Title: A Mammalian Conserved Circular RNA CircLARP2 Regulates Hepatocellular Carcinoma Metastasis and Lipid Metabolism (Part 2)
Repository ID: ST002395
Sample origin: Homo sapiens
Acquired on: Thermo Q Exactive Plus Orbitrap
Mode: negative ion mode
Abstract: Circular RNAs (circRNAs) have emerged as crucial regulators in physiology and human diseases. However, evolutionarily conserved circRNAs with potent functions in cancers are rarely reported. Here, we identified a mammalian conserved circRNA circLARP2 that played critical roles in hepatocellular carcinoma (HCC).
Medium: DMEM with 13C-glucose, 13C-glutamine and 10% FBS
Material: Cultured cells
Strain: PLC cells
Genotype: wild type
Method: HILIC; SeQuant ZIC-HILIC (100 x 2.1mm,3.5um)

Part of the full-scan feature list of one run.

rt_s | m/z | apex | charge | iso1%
386 | 506.325 | 6.5e5 | 1 | 30
386 | 508.332 | 2.9e5 | - | -
386 | 355.322 | 1.6e5 | - | -
387 | 408.191 | 1.9e5 | - | -
387 | 342.873 | 4.0e5 | - | -
387 | 352.828 | 1.6e5 | - | -
388 | 318.875 | 3.2e5 | - | -
388 | 475.175 | 2.8e5 | - | -
388 | 185.911 | 1.9e5 | - | -
388 | 102.957 | 6.1e5 | - | -
388 | 403.895 | 1.5e5 | - | -
388 | 102.933 | 2.8e5 | - | -
389 | 320.871 | 2.1e5 | - | -
389 | 170.944 | 2.7e5 | - | -
389 | 456.240 | 2.4e5 | - | -
390 | 606.857 | 4.1e5 | - | -
390 | 597.305 | 2.0e5 | - | -
390 | 804.817 | 1.6e5 | - | -
390 | 488.840 | 1.6e5 | - | -
390 | 590.825 | 1.6e5 | - | -
390 | 600.315 | 3.7e5 | 1 | 30
390 | 566.900 | 2.2e5 | - | -
390 | 327.281 | 2.1e5 | - | -
390 | 598.853 | 1.9e5 | - | -
390 | 860.848 | 1.6e5 | - | -
391 | 889.566 | 1.7e5 | - | -
391 | 482.837 | 3.2e5 | - | -
391 | 388.858 | 2.5e5 | - | -
391 | 736.829 | 2.5e5 | - | -
391 | 453.926 | 2.4e5 | - | -
391 | 334.906 | 1.1e6 | - | -
391 | 266.919 | 6.7e5 | - | -
391 | 600.854 | 5.3e5 | - | -
391 | 646.857 | 2.9e5 | - | -
391 | 215.922 | 2.7e5 | - | -
391 | 442.894 | 5.9e5 | - | -
391 | 674.844 | 2.8e5 | - | -
391 | 485.348 | 2.1e5 | 1 | 45
391 | 602.849 | 2.0e5 | - | -
391 | 454.850 | 1.8e5 | - | -
